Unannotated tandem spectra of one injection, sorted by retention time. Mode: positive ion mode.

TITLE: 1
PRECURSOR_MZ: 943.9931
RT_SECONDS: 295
156.0781  113; 243.0362  111; 257.1005  103; 309.1038  130; 321.2264  81; 399.2152  43;
425.0198  105; 433.2310  70; 468.1356  92; 545.9550  65; 579.2921  38; 615.3469  81;
646.7869  122; 655.0236  108; 677.9742  78; 678.9883  113; 753.5112  43; 807.2811  86;
941.0334  130; 942.1398  130; 943.9857  999
$$$$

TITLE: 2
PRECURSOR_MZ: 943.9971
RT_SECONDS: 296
120.9855  61; 155.0690  131; 339.0858  96; 352.8920  76; 408.7676  55; 545.9359  96;
550.2158  51; 567.1568  53; 621.1707  78; 634.4033  66; 646.0280  94; 786.9987  72;
791.3802  57; 895.6133  33; 915.9611  88; 943.9866  999
$$$$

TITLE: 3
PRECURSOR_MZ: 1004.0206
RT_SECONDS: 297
170.0690  134; 286.1334  71; 298.0963  111; 300.8481  109; 321.0113  114; 328.2293  111;
330.1588  71; 331.1647  106; 341.9374  114; 381.1744  111; 411.1821  104; 441.2870  109;
454.1619  86; 480.9887  101; 483.0967  76; 581.3629  96; 583.0390  129; 587.2438  144;
681.3566  48; 786.9173  61; 817.8807  73; 858.3050  86; 903.9775  89; 905.8808  76;
943.8913  76; 943.9949  999; 944.9875  324; 1001.0190  99
$$$$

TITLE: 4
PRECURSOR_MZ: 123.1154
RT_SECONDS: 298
122.1055  46; 123.0731  80; 123.1160  999
$$$$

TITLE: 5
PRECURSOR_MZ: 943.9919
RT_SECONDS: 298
112.0505  114; 164.0622  129; 221.1050  224; 247.0866  117; 300.9099  89; 357.0421  132;
362.0032  120; 390.1424  138; 561.0057  129; 600.2709  101; 630.0022  114; 657.1893  68;
677.9908  163; 718.9344  80; 740.9662  55; 743.4075  74; 748.8425  135; 871.2907  95;
909.3974  108; 941.7577  80; 943.9842  999
$$$$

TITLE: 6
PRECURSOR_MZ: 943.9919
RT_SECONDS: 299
205.0995  88; 316.0325  84; 355.1881  48; 450.8138  54; 510.7780  42; 550.8616  36;
551.8055  70; 806.9640  50; 851.7320  76; 886.2012  38; 944.0035  999
$$$$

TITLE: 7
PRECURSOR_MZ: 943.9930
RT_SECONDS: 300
120.0753  93; 198.1139  89; 221.0907  78; 224.9949  28; 325.2004  68; 352.1688  83;
409.0146  41; 424.1198  67; 437.6974  18; 480.2669  39; 541.1138  34; 618.9954  47;
630.9333  57; 741.1258  58; 755.1463  39; 765.4723  42; 862.5877  123; 891.8694  52;
898.4097  96; 907.0423  78; 942.0281  24; 943.9855  999
$$$$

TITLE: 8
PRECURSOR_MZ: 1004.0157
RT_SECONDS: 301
156.0741  128; 199.0862  105; 244.0906  112; 255.1447  128; 279.0351  78; 437.1792  91;
453.2241  91; 453.3116  155; 456.1401  146; 510.2045  105; 531.0646  52; 569.3018  96;
570.1213  71; 587.1342  75; 588.2550  46; 610.0261  80; 621.9575  119; 628.2269  66;
683.7229  98; 790.2070  84; 833.2655  89; 922.0170  57; 943.0660  62; 944.0008  999;
944.9680  78; 945.0632  62; 945.7971  66; 947.0175  50
$$$$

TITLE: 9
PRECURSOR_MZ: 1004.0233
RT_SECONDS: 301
249.9034  123; 300.1723  100; 312.1516  100; 346.8903  82; 359.1512  95; 387.1406  118;
455.2501  64; 456.1652  100; 501.2561  97; 576.6892  72; 658.7763  72; 682.3547  74;
693.3256  108; 724.8474  85; 736.3563  79; 741.7640  72; 860.6540  100; 942.1437  64;
944.0057  999; 944.9984  284; 961.1095  31
$$$$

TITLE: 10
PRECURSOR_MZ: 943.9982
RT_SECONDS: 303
155.0683  77; 288.0005  58; 303.8427  29; 305.1748  87; 327.0047  68; 342.9693  91;
494.7303  92; 512.1313  89; 513.0261  43; 592.9327  63; 783.3751  29; 852.5232  79;
943.9930  999
$$$$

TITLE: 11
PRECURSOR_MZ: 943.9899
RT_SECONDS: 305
199.0934  107; 204.1358  167; 323.1061  56; 420.8028  105; 454.7758  75; 618.9187  64;
634.9955  58; 661.1831  51; 812.6996  56; 941.2891  68; 943.9965  999
$$$$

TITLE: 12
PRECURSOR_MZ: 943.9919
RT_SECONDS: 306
111.0395  86; 357.2017  81; 437.2057  72; 473.2677  79; 475.9091  108; 571.2792  72;
657.3582  86; 661.3054  45; 727.6041  79; 757.0663  63; 811.5834  41; 813.5067  38;
882.1840  47; 944.0055  999
$$$$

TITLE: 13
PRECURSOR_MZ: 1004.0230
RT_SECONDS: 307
202.0775  253; 203.0886  249; 248.1014  212; 372.9706  235; 376.8062  208; 402.8291  131;
413.2352  240; 425.2640  212; 518.0200  208; 523.2973  276; 539.2491  249; 567.9016  230;
568.0477  163; 571.2291  154; 574.2875  221; 636.9977  127; 644.0137  127; 691.3635  190;
719.2900  127; 732.2704  194; 885.4824  95; 943.8501  235; 943.9973  999; 944.1351  145;
944.9656  289; 946.0057  108; 965.5716  104
$$$$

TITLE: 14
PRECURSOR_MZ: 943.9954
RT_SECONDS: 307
158.9030  48; 165.0521  43; 194.0856  78; 215.0875  23; 216.0965  124; 257.1322  124;
276.8335  25; 467.0385  75; 469.2230  43; 470.4187  41; 473.4449  25; 608.9935  32;
639.8762  64; 641.1170  60; 677.7029  78; 713.9936  44; 742.3206  41; 816.8453  43;
920.9039  126; 929.1249  46; 943.9945  999
$$$$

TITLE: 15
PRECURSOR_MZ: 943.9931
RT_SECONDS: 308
186.0829  59; 203.1094  49; 491.2602  33; 560.9550  63; 591.2533  34; 622.0132  49;
637.0123  34; 677.1647  41; 734.4821  16; 849.2813  24; 860.9089  75; 889.4757  29;
891.0132  36; 926.3378  31; 943.9943  999
$$$$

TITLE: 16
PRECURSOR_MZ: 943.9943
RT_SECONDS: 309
184.0612  52; 199.0943  97; 251.0029  100; 343.0863  71; 377.0535  28; 393.3002  45;
633.0378  59; 746.1902  59; 853.6916  59; 869.4136  43; 943.9967  999
$$$$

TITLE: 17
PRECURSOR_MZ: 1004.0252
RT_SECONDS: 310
111.0401  109; 231.0757  155; 240.1249  183; 244.1302  112; 256.1696  123; 266.9087  129;
298.0860  83; 320.9303  166; 326.2181  155; 327.1447  163; 331.1270  126; 354.8056  109;
359.1360  137; 468.2503  103; 510.8770  132; 541.2591  212; 587.2083  126; 663.2147  146;
700.3004  97; 701.0618  109; 791.3557  100; 894.9816  143; 900.0750  86; 934.9761  115;
943.9968  999; 944.9832  77; 978.0013  135; 991.0190  120
$$$$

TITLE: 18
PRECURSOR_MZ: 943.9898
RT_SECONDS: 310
190.0784  143; 249.1012  143; 330.7226  58; 383.8632  192; 558.2768  129; 656.6528  63;
679.1037  77; 717.9554  82; 789.9929  55; 881.6638  115; 901.7307  74; 931.1230  52;
943.9865  999
$$$$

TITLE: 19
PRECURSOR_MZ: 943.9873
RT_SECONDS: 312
172.0311  999; 397.9830  514; 437.1674  778; 437.2027  749; 497.2545  911; 527.7764  426;
578.2833  573; 580.8563  720; 719.0123  353; 791.3925  485; 863.1063  279
$$$$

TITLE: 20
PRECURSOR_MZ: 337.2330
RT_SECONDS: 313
128.0328  160; 337.2349  999
$$$$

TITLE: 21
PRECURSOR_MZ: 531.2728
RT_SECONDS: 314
111.0420  38; 119.0837  999; 120.0874  77; 133.0633  194; 235.1497  44; 263.1246  156;
264.1314  50; 398.2054  46; 411.1766  56; 531.2734  321
$$$$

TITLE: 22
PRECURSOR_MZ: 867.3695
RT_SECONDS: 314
453.1653  999; 454.1677  283; 455.1627  181; 456.1693  42
$$$$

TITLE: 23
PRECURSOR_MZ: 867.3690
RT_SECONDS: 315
261.0316  31; 437.2088  32; 453.1005  31; 453.1656  999; 454.1658  138; 454.7042  42;
455.1628  112; 456.1619  80; 505.3000  36; 520.7167  32
$$$$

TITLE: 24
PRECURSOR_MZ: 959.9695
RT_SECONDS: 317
189.9632  207; 315.1766  199; 320.8343  158; 453.7236  179; 454.3451  45; 462.1319  199;
478.0093  118; 511.2095  89; 555.3742  53; 566.9113  248; 602.0155  122; 624.8013  89;
637.3448  97; 713.9652  110; 752.7932  45; 792.9319  240; 804.8393  106; 816.9665  195;
825.4525  154; 835.1147  166; 856.7720  183; 882.8608  73; 901.9937  97; 957.1550  81;
957.9769  199; 959.9728  999
$$$$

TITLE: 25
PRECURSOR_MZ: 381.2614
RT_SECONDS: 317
155.0749  44; 171.0607  69; 172.0676  82; 172.8760  97; 173.0728  225; 213.0297  191;
242.9216  67; 305.1068  63; 316.7556  80; 322.1766  113; 323.1799  84; 331.2286  130;
335.1624  92; 336.1092  107; 339.2215  90; 360.2561  67; 381.2577  999
$$$$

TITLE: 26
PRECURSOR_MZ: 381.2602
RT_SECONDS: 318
171.0600  248; 172.0616  45; 194.9123  106; 213.0397  64; 297.8016  46; 335.1532  88;
357.0549  57; 379.1791  50; 381.2567  999
$$$$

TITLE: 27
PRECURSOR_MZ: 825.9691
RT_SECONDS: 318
263.9004  134; 269.1293  174; 304.9325  149; 306.9339  149; 315.8976  167; 322.9875  131;
335.8871  134; 337.9069  105; 357.0419  149; 357.8563  142; 390.8206  203; 438.1900  113;
455.1570  225; 460.0287  167; 465.9364  105; 471.9324  142; 476.9360  145; 548.0054  124;
559.9835  120; 577.9634  193; 581.9324  160; 582.9072  94; 627.3508  178; 654.9662  105;
673.9349  120; 695.9214  113; 766.9935  102; 825.9621  999
$$$$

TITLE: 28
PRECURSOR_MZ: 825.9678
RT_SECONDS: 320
173.0755  192; 233.1265  167; 239.1526  94; 242.0123  163; 245.8643  155; 255.0878  184;
257.9639  179; 268.8767  90; 309.9810  155; 332.8407  82; 351.0150  212; 352.7963  135;
358.8819  326; 437.1827  139; 443.9188  179; 449.9019  159; 452.1667  106; 454.1581  220;
460.9456  220; 581.9107  118; 583.8834  106; 610.0822  114; 617.8862  122; 676.9225  98;
693.9441  216; 711.9651  147; 763.0032  147; 825.9598  999
$$$$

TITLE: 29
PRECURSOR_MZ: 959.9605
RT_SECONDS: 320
159.0021  104; 217.0816  215; 244.0865  120; 490.2206  126; 580.5546  138; 581.6851  86;
601.9369  141; 694.9586  74; 719.0458  132; 760.0854  104; 763.3719  110; 773.8226  46;
783.2820  55; 785.9845  77; 825.9762  74; 840.0808  55; 913.5549  205; 913.7895  165;
925.4051  98; 956.5400  89; 957.9993  187; 959.9659  999
$$$$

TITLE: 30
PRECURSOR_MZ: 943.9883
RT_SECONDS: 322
213.1130  89; 322.8611  65; 353.1202  67; 405.2931  74; 531.6680  104; 566.2977  54;
566.9440  102; 665.0908  59; 697.0390  54; 749.3705  126; 807.0928  54; 845.0286  37;
883.0102  104; 898.6169  33; 905.0419  70; 941.5093  48; 943.9943  999
$$$$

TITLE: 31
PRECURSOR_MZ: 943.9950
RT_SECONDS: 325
284.1347  78; 320.0014  78; 385.2231  71; 495.2508  78; 509.8708  90; 511.0592  103;
527.2823  63; 552.0668  92; 655.3039  40; 660.1037  78; 677.9948  63; 704.4871  78;
751.0249  84; 830.1111  82; 921.5297  67; 941.5469  101; 943.9874  999
$$$$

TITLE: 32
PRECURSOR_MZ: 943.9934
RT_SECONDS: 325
140.0697  122; 337.1124  149; 455.0895  84; 473.2091  125; 538.7750  91; 733.0106  43;
829.0508  103; 904.0625  48; 925.1905  48; 940.5256  81; 943.9927  999
$$$$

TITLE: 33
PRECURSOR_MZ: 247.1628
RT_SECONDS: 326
115.0748  258; 124.0838  999; 125.0979  197; 165.1101  258; 181.0745  319; 189.1172  136;
206.1361  286; 223.0040  145
$$$$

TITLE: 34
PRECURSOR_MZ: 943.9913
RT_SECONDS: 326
303.1139  158; 390.7347  155; 423.2274  204; 439.0329  41; 593.5685  155; 664.0170  83;
775.0798  132; 788.9526  173; 801.4018  211; 864.9759  189; 902.8964  136; 906.9984  113;
941.4203  151; 943.9775  999
$$$$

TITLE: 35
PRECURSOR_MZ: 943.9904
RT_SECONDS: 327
142.9321  147; 258.8409  50; 306.2976  116; 336.7924  110; 370.8236  134; 446.9656  89;
606.0028  110; 643.9813  92; 651.3021  89; 729.8492  66; 889.6401  55; 900.0510  82;
943.9959  999
$$$$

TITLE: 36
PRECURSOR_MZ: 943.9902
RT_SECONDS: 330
299.0056  58; 353.0641  60; 357.1432  99; 363.1441  58; 390.3661  67; 520.7009  118;
784.9984  83; 789.9694  23; 851.9366  67; 925.2794  86; 943.9931  999
$$$$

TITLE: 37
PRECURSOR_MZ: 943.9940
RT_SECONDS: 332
227.0876  128; 452.8435  30; 484.7516  68; 508.7327  56; 521.9252  85; 523.3116  94;
567.0837  41; 577.1388  65; 588.9400  46; 598.3781  63; 659.1155  76; 725.7041  66;
750.6181  76; 768.4881  43; 804.9904  61; 848.8123  40; 862.9995  53; 943.9916  999
$$$$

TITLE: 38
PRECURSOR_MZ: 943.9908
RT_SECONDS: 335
284.9095  133; 286.9716  95; 299.2556  161; 371.1491  102; 387.1258  90; 391.7445  174;
397.3452  164; 423.1134  118; 436.2574  74; 471.2535  67; 472.2763  77; 473.2660  223;
478.0964  128; 515.2278  92; 538.4951  92; 561.0264  159; 565.1767  102; 591.1766  59;
631.0046  128; 659.3979  95; 684.0802  61; 689.1503  108; 745.4863  77; 795.8220  92;
864.1085  159; 881.0581  87; 894.0130  69; 943.9995  999
$$$$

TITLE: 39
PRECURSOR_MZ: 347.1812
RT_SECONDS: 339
107.9687  161; 232.0338  184; 278.9645  39; 291.1123  156; 345.2400  145; 347.1813  999
$$$$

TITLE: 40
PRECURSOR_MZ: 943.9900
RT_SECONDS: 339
333.1907  84; 474.1635  93; 475.3917  177; 503.7292  174; 551.9318  121; 567.3682  103;
570.5034  78; 570.7150  68; 571.0904  47; 686.0727  87; 769.1531  115; 853.9585  106;
888.4244  112; 905.5911  112; 943.9987  999
$$$$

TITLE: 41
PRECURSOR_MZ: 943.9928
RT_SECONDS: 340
245.0167  34; 299.1894  115; 340.1027  79; 372.8626  59; 410.9404  38; 452.1082  90;
483.2543  40; 766.4529  99; 786.0365  47; 896.9994  101; 899.6406  50; 930.2847  47;
943.9983  999
$$$$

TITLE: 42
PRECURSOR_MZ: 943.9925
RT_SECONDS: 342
155.0690  81; 272.8568  66; 317.1469  79; 522.7326  84; 703.5479  38; 883.0189  86;
901.8474  72; 901.9138  59; 935.6636  41; 940.6583  45; 940.8813  79; 943.9839  999
$$$$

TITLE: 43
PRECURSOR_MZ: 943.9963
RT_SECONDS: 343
214.0005  166; 301.0474  123; 433.1329  67; 529.1531  126; 536.0187  160; 549.3061  98;
562.7474  81; 613.2190  107; 629.9960  65; 646.7125  48; 746.5411  101; 840.1605  112;
849.5355  70; 869.0074  70; 925.0029  59; 943.9939  999
$$$$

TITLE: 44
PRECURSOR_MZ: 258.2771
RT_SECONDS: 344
235.1499  76; 240.2573  91; 258.2773  999
$$$$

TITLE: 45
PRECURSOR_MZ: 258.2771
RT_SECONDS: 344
93.0686  75; 111.1135  100; 117.0857  87; 125.0999  75; 167.0605  114; 199.1697  107;
234.0019  57; 240.2631  51; 246.9825  41; 258.2800  999
$$$$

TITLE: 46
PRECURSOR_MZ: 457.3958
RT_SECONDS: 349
116.0677  42; 158.0734  45; 232.9591  72; 251.0910  77; 265.2515  77; 282.2747  72;
282.7877  43; 295.2033  46; 338.1347  72; 360.9716  47; 380.3152  238; 381.2611  40;
396.1062  36; 397.0273  55; 398.3286  90; 399.3050  67; 399.3290  42; 429.0832  41;
439.2719  19; 454.1669  39; 457.3980  999
$$$$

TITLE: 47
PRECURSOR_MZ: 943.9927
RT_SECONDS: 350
193.1205  148; 273.2026  137; 401.2270  91; 566.9673  111; 768.5095  91; 792.6791  100;
882.1519  63; 944.0036  999
$$$$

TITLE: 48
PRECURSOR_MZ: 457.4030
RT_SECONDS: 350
116.0703  999; 117.0748  547; 158.0755  208; 286.1634  304; 308.2946  130; 316.8871  460;
381.3106  269; 398.3228  261; 399.2665  321; 410.0876  200; 437.2229  408; 442.3828  139;
455.0816  295; 455.2278  217
$$$$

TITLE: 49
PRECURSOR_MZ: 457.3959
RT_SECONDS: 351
296.1940  136; 372.9781  53; 392.2197  80; 414.6620  51; 457.3929  999
$$$$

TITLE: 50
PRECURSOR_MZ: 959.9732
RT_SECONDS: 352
198.9718  95; 201.9206  135; 227.1029  75; 232.9998  100; 317.1848  110; 334.2010  108;
400.2091  80; 525.0704  103; 555.5804  85; 649.8241  45; 662.8463  133; 665.2154  120;
757.4145  40; 791.8876  80; 805.9058  63; 825.9609  48; 827.4416  88; 830.8398  53;
922.9954  103; 943.8629  85; 957.9720  75; 959.9648  999
$$$$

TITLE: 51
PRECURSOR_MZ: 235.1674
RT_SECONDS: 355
83.0859  999; 90.9756  932; 182.0255  266; 188.0003  765
$$$$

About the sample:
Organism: Staphylococcus aureus
Mass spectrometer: maXis
Clinical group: atopic dermatitis
Extract: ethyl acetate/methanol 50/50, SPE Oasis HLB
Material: bacterial isolate extract
Project: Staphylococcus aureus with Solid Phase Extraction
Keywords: metabolomics, LC-MS
